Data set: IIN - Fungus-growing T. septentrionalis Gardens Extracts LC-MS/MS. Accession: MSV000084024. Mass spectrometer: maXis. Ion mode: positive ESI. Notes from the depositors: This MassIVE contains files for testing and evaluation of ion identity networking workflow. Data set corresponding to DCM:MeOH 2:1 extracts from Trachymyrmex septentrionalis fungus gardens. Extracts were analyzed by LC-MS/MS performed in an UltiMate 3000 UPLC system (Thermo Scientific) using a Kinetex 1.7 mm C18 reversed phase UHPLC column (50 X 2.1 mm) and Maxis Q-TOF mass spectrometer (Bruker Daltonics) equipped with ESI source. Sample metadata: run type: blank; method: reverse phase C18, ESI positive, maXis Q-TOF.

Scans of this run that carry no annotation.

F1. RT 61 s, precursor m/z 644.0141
248.985 [0.09]
455.962 [0.09]
517.983 [0.12]
522.689 [0.10]
540.022 [0.13]
581.967 [0.09]
602.032 [0.17]
603.024 [0.10]
623.964 [0.09]
644.017 [1.00]

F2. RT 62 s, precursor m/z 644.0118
190.978 [0.08]
393.978 [0.10]
432.965 [0.12]
540.003 [0.11]
582.013 [0.11]
601.957 [0.10]
602.029 [0.25]
602.130 [0.13]
637.959 [0.08]
644.013 [1.00]

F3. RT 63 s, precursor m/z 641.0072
371.698 [0.08]
435.981 [0.09]
500.008 [0.10]
538.014 [0.11]
540.009 [0.09]
556.915 [0.06]
601.968 [0.07]
602.029 [1.00]
603.015 [0.10]
604.024 [0.15]

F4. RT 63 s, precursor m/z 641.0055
373.958 [0.09]
457.968 [0.09]
520.036 [0.09]
540.015 [0.15]
582.991 [0.10]
602.025 [1.00]
603.029 [0.23]
620.088 [0.10]
622.042 [0.08]
640.997 [0.16]

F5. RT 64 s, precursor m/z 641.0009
310.979 [0.12]
393.969 [0.08]
417.957 [0.08]
455.991 [0.08]
519.975 [0.07]
580.061 [0.07]
602.018 [1.00]
602.251 [0.09]
619.950 [0.09]
641.010 [0.19]

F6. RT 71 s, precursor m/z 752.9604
307.855 [0.13]
457.943 [0.17]
582.015 [0.13]
602.011 [0.31]
624.043 [0.14]
668.944 [0.20]
669.910 [0.19]
693.961 [0.14]
705.984 [1.00]
711.944 [0.29]

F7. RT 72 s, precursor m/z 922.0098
258.903 [0.15]
644.021 [0.14]
677.186 [0.09]
702.744 [0.10]
712.235 [0.08]
732.951 [0.17]
800.764 [0.08]
817.942 [0.15]
922.018 [1.00]

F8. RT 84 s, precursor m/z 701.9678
220.911 [0.11]
352.816 [0.14]
520.037 [0.13]
538.014 [0.15]
538.988 [0.13]
602.035 [0.13]
603.027 [0.10]
644.014 [1.00]
645.015 [0.18]
665.995 [0.22]

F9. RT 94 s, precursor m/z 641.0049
331.208 [0.08]
416.083 [0.07]
518.017 [0.08]
541.994 [0.06]
581.956 [0.07]
582.052 [0.09]
602.028 [1.00]
603.035 [0.08]
637.982 [0.06]
640.996 [0.15]

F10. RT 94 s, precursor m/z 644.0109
229.020 [0.25]
289.911 [0.25]
308.991 [0.38]
420.968 [0.27]
448.071 [0.26]
562.029 [0.34]
582.024 [0.44]
602.014 [1.00]
623.941 [0.26]
640.015 [0.30]

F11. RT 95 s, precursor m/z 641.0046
315.669 [0.21]
393.978 [0.21]
435.995 [0.15]
457.993 [0.20]
477.916 [0.19]
518.010 [0.22]
540.015 [0.20]
573.275 [0.16]
602.033 [1.00]
603.024 [0.17]

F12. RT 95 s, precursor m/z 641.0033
309.982 [0.25]
319.003 [0.47]
393.965 [0.17]
455.997 [0.21]
470.824 [0.25]
477.979 [0.19]
495.948 [0.17]
517.110 [0.25]
602.018 [1.00]
603.047 [0.71]
